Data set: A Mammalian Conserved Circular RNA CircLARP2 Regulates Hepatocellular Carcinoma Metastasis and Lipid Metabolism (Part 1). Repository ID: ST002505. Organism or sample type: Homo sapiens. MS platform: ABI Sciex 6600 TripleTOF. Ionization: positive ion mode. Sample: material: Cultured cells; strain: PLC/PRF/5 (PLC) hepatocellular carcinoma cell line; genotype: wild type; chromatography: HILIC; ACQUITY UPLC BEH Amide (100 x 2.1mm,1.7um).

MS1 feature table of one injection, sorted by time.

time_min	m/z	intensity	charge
13.67	651.531	1.9e6	1
13.68	808.620	4.7e6	1
13.68	669.448	2.9e6	1
13.68	1283.959	2.3e6	1
13.69	653.474	2.5e7	1
13.69	890.697	3.7e6	1
13.69	1208.001	3.6e6	1
13.69	1234.016	2.4e6	1
13.69	1064.718	2.2e6	1
13.69	1201.826	1.9e6	1
13.70	631.492	2.7e7	1
13.70	676.550	2.2e7	1
13.72	577.516	2.5e7	1
13.72	803.701	2.0e7	1
13.72	1012.704	5.9e6	1
13.72	537.523	4.3e6	1
13.72	601.516	3.0e6	1
13.72	1058.701	2.9e6	-
13.72	564.542	2.3e6	-
13.72	393.226	2.3e6	-
13.72	555.534	2.2e6	-
13.72	1158.057	2.0e6	1
13.73	603.531	2.9e7	1
13.73	650.643	2.3e7	1
13.73	617.605	1.9e7	-
13.73	1019.806	1.2e7	1
13.73	635.615	6.2e6	-
13.73	1174.054	5.2e6	1
13.73	602.621	4.0e6	-
13.73	812.697	3.7e6	-
13.73	1250.010	2.4e6	1
13.73	1075.868	2.0e6	-
13.76	614.622	2.9e7	1
13.76	794.684	9.3e6	1
13.76	282.279	5.5e6	-
13.77	313.273	1.9e7	-
13.77	818.662	1.8e7	1
13.77	784.621	1.6e7	1
13.77	863.695	1.5e7	1
13.77	892.674	1.4e7	1
13.77	920.708	1.2e7	1
13.77	341.304	1.2e7	1
13.77	645.541	9.9e6	-
13.77	614.572	9.4e6	1
13.77	1216.063	8.6e6	1
13.77	635.499	6.6e6	1
13.77	1150.818	6.2e6	1
13.77	563.539	4.7e6	-
13.77	367.320	4.2e6	-
13.77	652.655	4.0e6	-
13.77	1789.437	2.7e6	-
13.77	606.552	2.3e6	-
13.79	840.690	1.2e7	-
13.79	814.670	8.2e6	-
13.79	1434.215	5.4e6	1
13.80	760.617	4.2e6	-
13.80	226.120	2.3e6	-
13.82	853.653	2.3e7	-
13.82	797.689	1.5e7	-
13.82	1138.816	5.7e6	1
13.82	1243.522	3.5e6	-
13.82	876.644	3.0e6	-
13.83	1685.382	5.2e6	1
13.84	640.586	3.6e6	1
13.84	1650.366	3.5e6	2
13.86	1652.372	1.9e7	1
13.86	854.657	1.5e7	-
13.86	894.693	1.1e7	1
13.86	1245.026	8.3e6	2
13.86	835.174	7.4e6	-
13.86	1649.864	7.2e6	1
13.86	631.564	4.6e6	-
13.86	1234.533	4.5e6	-
13.86	605.550	4.4e6	-
13.86	1659.370	3.8e6	1
13.86	1641.378	3.7e6	2
13.86	666.603	3.5e6	-
13.86	1461.235	2.0e6	-
13.88	1652.874	1.2e7	2
13.88	1242.017	4.2e6	2
13.88	718.573	2.3e6	-
13.89	842.156	2.2e6	-
13.92	778.608	7.1e6	1
13.92	339.289	5.5e6	-
13.92	855.656	4.8e6	-
13.92	810.679	4.7e6	1
13.92	1276.512	2.4e6	1
13.92	684.649	1.9e6	-
13.94	603.531	1.2e7	1
13.94	636.628	9.3e6	1
13.94	645.542	9.1e6	1
13.94	905.667	9.0e6	1
13.94	854.699	7.9e6	1
13.94	1150.817	7.4e6	1
13.94	863.696	7.1e6	-
13.94	866.659	6.2e6	1
13.94	790.666	6.1e6	1
13.94	782.566	4.2e6	-
13.94	899.652	4.1e6	1
13.94	1132.807	3.2e6	1
13.94	618.618	3.2e6	1
13.94	850.673	3.1e6	1
13.94	789.619	2.4e6	-
13.94	874.653	2.3e6	1
13.94	967.637	1.9e6	1
13.95	629.547	3.2e6	-
13.95	658.609	2.4e6	1
13.97	1172.799	4.9e6	1
13.97	918.691	1.9e6	1
13.98	671.558	7.0e6	1
14.00	610.612	5.3e6	1
14.00	580.602	2.6e6	1
14.00	634.611	2.1e6	1
14.00	592.602	2.0e6	1
14.00	823.676	1.9e6	-
14.00	1485.303	1.8e6	1
14.00	654.613	1.8e6	1
14.03	828.646	1.4e7	1
14.03	686.584	1.3e7	1
14.03	1010.746	6.6e6	1
14.03	646.648	6.3e6	1
14.03	692.665	5.9e6	-
14.03	970.754	5.2e6	-
14.03	687.627	4.4e6	1
14.03	866.699	3.2e6	1
14.04	988.764	8.9e6	1
14.04	750.752	4.2e6	1
14.04	722.721	3.5e6	-
14.07	1296.248	1.7e7	1
14.07	693.688	1.4e7	1
14.07	860.693	1.3e7	1
14.07	600.606	1.1e7	1
14.07	998.746	5.0e6	1
14.07	1341.306	3.1e6	1
14.07	732.584	2.8e6	1
14.07	266.284	2.7e6	-
14.08	820.700	1.7e7	1
14.08	838.714	1.1e7	1
14.08	976.764	1.1e7	1
14.08	749.747	9.3e6	-
14.08	658.649	8.1e6	1
14.08	652.658	7.0e6	1
14.08	735.731	6.2e6	1
14.08	721.717	5.8e6	-
14.08	1367.911	3.2e6	1
14.08	878.661	2.6e6	-
14.11	1292.215	2.4e7	1
14.11	1270.233	1.0e7	1
14.11	661.611	6.9e6	1
14.11	252.268	4.3e6	-
14.11	1461.319	3.6e6	-
14.11	660.567	3.0e6	1
14.11	824.613	1.8e6	-
14.13	282.279	1.7e7	1
14.13	802.630	1.5e7	1
14.13	1482.299	1.1e7	1
14.13	636.627	7.8e6	1
14.13	711.627	7.7e6	1
14.13	1460.311	2.5e6	-
14.13	824.688	1.9e6	-
14.14	574.592	5.9e6	1
14.14	1244.218	4.3e6	1
14.15	852.646	2.5e7	1
14.15	1266.200	1.5e7	1
14.15	843.730	4.7e6	1
14.15	668.674	3.5e6	-
14.15	695.698	2.4e6	1
14.15	747.608	2.4e6	-
14.15	723.731	2.3e6	1
14.17	1456.283	1.9e7	1
14.17	651.646	1.6e7	-
14.17	656.632	1.2e7	1
14.17	1624.386	1.1e7	1
14.17	602.622	6.6e6	1
14.17	858.692	6.0e6	1
14.17	236.237	4.7e6	1
14.17	666.649	4.3e6	-
14.17	667.672	4.1e6	-
14.17	896.649	3.6e6	1
14.17	856.736	3.4e6	-
14.17	1434.302	2.5e6	1
14.17	368.388	2.5e6	1
14.17	913.816	2.4e6	1
14.17	709.717	2.2e6	-
14.17	899.799	2.2e6	-
14.17	308.294	2.0e6	-
14.17	696.625	1.8e6	-
14.18	857.754	2.2e7	1
14.18	850.652	1.8e7	1
14.18	904.713	6.4e6	1
14.18	880.714	4.4e6	1
14.18	832.676	1.8e6	-
14.19	674.643	3.4e6	1
14.19	922.724	2.1e6	1
14.22	884.708	1.0e7	1
14.22	988.764	8.5e6	1
14.22	970.754	5.2e6	1
14.22	646.648	4.4e6	-
14.24	854.698	1.5e7	1
14.24	820.728	1.9e6	-
14.25	262.252	2.4e7	1
14.25	839.695	1.4e7	1
14.25	1010.746	6.0e6	1
14.25	600.606	4.1e6	1
14.25	280.263	3.1e6	1
14.25	974.754	2.7e6	1
14.27	1318.231	1.9e7	1
14.27	693.690	4.6e6	1
14.27	802.668	3.4e6	1
14.27	1296.248	2.9e6	1
14.27	721.717	2.2e6	1
14.27	654.639	2.1e6	1
14.29	828.682	1.9e7	-
14.29	686.583	8.8e6	1
14.29	749.747	3.7e6	1
14.30	906.258	8.8e6	1
14.33	1227.841	1.9e6	1
14.36	851.698	1.4e7	1
14.36	490.498	2.1e6	1
14.36	685.575	1.8e6	-
14.36	919.686	1.8e6	1
14.40	1186.815	1.1e7	1
14.42	1164.833	7.1e6	1
14.42	660.664	3.1e6	1
14.42	1146.823	2.3e6	1
14.43	672.625	2.4e7	1
14.43	688.599	2.4e6	1
14.45	1000.771	2.3e6	1
14.46	804.683	1.6e7	1
14.46	808.701	1.1e7	1
14.46	826.711	7.2e6	1
14.46	856.713	6.6e6	1
14.46	864.667	3.0e6	1
14.46	826.665	2.9e6	1
14.46	906.730	1.9e6	-
14.46	308.294	1.9e6	1
14.48	830.697	2.4e7	1
14.48	646.610	1.3e7	1
14.48	606.617	6.2e6	1
14.48	634.646	1.9e6	1
14.51	814.714	5.5e6	-
14.53	836.694	1.5e7	1
14.55	684.625	2.6e7	1
14.55	852.677	4.1e6	1
14.55	880.715	3.2e6	1
14.55	700.599	2.6e6	1
14.55	946.724	2.2e6	1
14.57	662.643	1.2e7	1
14.57	626.621	2.7e6	1
14.58	668.654	6.8e6	1
14.58	690.636	3.7e6	1
14.58	288.921	2.0e6	-
14.60	1320.247	1.9e6	1
14.63	786.636	5.6e6	1
14.65	600.607	2.0e7	1
14.65	264.268	1.5e7	1
14.65	808.701	1.1e7	1
14.65	674.583	8.0e6	1
14.65	826.711	7.6e6	1
14.65	646.646	5.4e6	1
14.65	681.687	3.4e6	1
14.65	588.607	2.1e6	1
14.65	737.748	2.0e6	1
14.66	848.694	2.5e7	1
14.66	1294.231	1.4e7	1
14.66	250.252	4.3e6	1
14.66	680.665	3.3e6	-
14.66	864.668	1.9e6	-
14.68	660.664	6.8e6	1
14.68	984.769	6.3e6	1
14.68	800.688	4.4e6	1
14.69	1024.762	2.0e7	1
14.69	1002.780	1.3e7	1
14.69	688.622	2.2e6	1
14.71	920.706	7.2e6	1
14.73	624.628	4.9e6	1
14.74	846.693	1.3e7	1
14.77	605.547	1.4e7	1
14.77	673.573	7.3e6	-
14.77	313.273	4.6e6	1
14.77	1230.116	4.0e6	1
14.77	715.541	2.2e6	1
14.79	607.565	2.9e7	1
14.79	341.304	1.2e7	1
14.79	1272.126	8.0e6	1
14.79	642.602	5.1e6	1
14.79	565.554	2.9e6	1
14.79	670.635	1.9e6	1
14.80	663.531	8.0e6	1
14.80	813.683	4.5e6	1
14.82	699.589	1.3e7	1
14.82	865.712	1.1e7	1
14.82	894.690	9.7e6	1
14.82	694.634	2.7e6	1
14.82	659.593	2.5e6	1
14.82	922.720	2.4e6	1
14.82	339.289	2.0e6	1
14.87	939.787	4.8e6	1
14.87	631.563	4.3e6	1
14.87	752.690	3.4e6	1
14.87	964.899	2.8e6	1
14.87	726.675	1.9e6	1
14.89	482.953	5.3e6	2
14.90	725.604	2.3e6	1
14.94	657.579	2.4e6	-
14.96	656.630	5.0e6	1
14.96	689.582	2.9e6	1
14.96	385.346	2.4e6	1
14.97	268.299	1.9e6	1
14.99	638.643	9.2e6	1
14.99	660.625	3.8e6	1
14.99	620.633	3.5e6	1
15.01	608.633	1.8e7	1
15.01	980.276	6.5e6	1
15.01	1008.302	1.8e6	1
15.03	698.641	2.4e7	1
15.03	714.615	2.0e6	1
15.04	874.625	1.8e6	1
15.06	676.659	1.5e7	1
15.06	852.644	3.6e6	1
15.06	1348.277	3.3e6	1
15.06	640.637	3.0e6	1
15.07	862.709	2.5e7	1
15.07	830.661	1.9e7	1
15.07	689.643	6.6e6	1
15.07	577.518	3.5e6	1
15.07	292.299	2.5e6	-
15.09	822.716	2.6e7	1
15.09	635.646	2.4e7	1
15.09	840.726	1.9e7	1
15.09	724.735	3.3e6	-
15.09	1326.278	3.2e6	1
15.09	1284.283	2.3e6	1
15.09	1512.344	2.0e6	1
15.09	266.275	2.0e6	-
15.09	266.283	1.9e6	-
15.11	602.622	1.1e7	1
15.11	252.268	3.9e6	-
15.11	642.653	1.8e6	1
15.14	1300.280	2.6e7	1
15.14	282.278	1.4e7	1
15.14	695.704	1.3e7	1
15.14	751.763	1.2e7	1
15.14	694.681	6.4e6	-
15.14	368.388	4.8e6	-
15.14	856.714	4.3e6	1
15.14	1345.337	4.3e6	1
15.14	740.612	3.0e6	1
15.14	734.596	2.7e6	1
15.15	688.599	1.3e7	1
15.15	737.748	7.3e6	1
15.15	723.732	6.7e6	-
15.15	882.729	3.0e6	1
15.15	1338.234	2.0e6	1
15.17	718.614	2.1e6	1
15.25	698.641	3.3e6	1
15.27	886.723	2.8e6	1
15.30	536.437	4.5e6	1
15.30	288.921	2.0e6	-
15.36	817.609	2.2e6	1
15.37	840.686	4.1e6	1
15.37	795.628	2.2e6	1
15.41	686.641	1.7e7	1
15.43	858.729	4.0e6	1
15.43	1345.916	3.6e6	1
15.43	1367.898	3.1e6	1
15.43	832.714	2.9e6	1
15.43	1362.943	2.4e6	1
15.44	674.641	1.3e7	1
15.44	634.649	7.1e6	1
15.48	622.649	5.8e6	1
15.50	602.623	4.4e6	1
15.50	564.607	2.1e6	1
15.51	547.471	9.9e6	1
15.51	1371.932	8.3e6	1
15.51	1393.913	3.7e6	1
15.53	1388.959	4.7e6	1
15.55	664.659	1.2e7	1
15.55	628.638	2.4e6	-
15.56	926.756	3.3e6	1
15.62	1054.295	4.1e6	1
15.63	674.641	2.1e6	1
15.65	941.803	1.6e7	1
15.65	652.659	1.0e7	1
15.65	701.604	7.9e6	1
15.65	1397.947	6.5e6	1
15.65	874.724	5.1e6	1
15.65	1414.973	4.6e6	1
15.65	892.716	3.5e6	1
15.65	1419.927	3.2e6	1
15.65	922.722	3.1e6	1
15.65	963.785	2.5e6	1
15.67	967.818	3.0e7	1
15.67	900.740	2.7e7	1
15.67	687.626	5.1e6	1
15.67	722.664	4.8e6	1
15.67	989.800	4.1e6	1
15.67	423.382	3.7e6	1
15.67	339.289	3.0e6	1
15.67	522.560	2.6e6	1
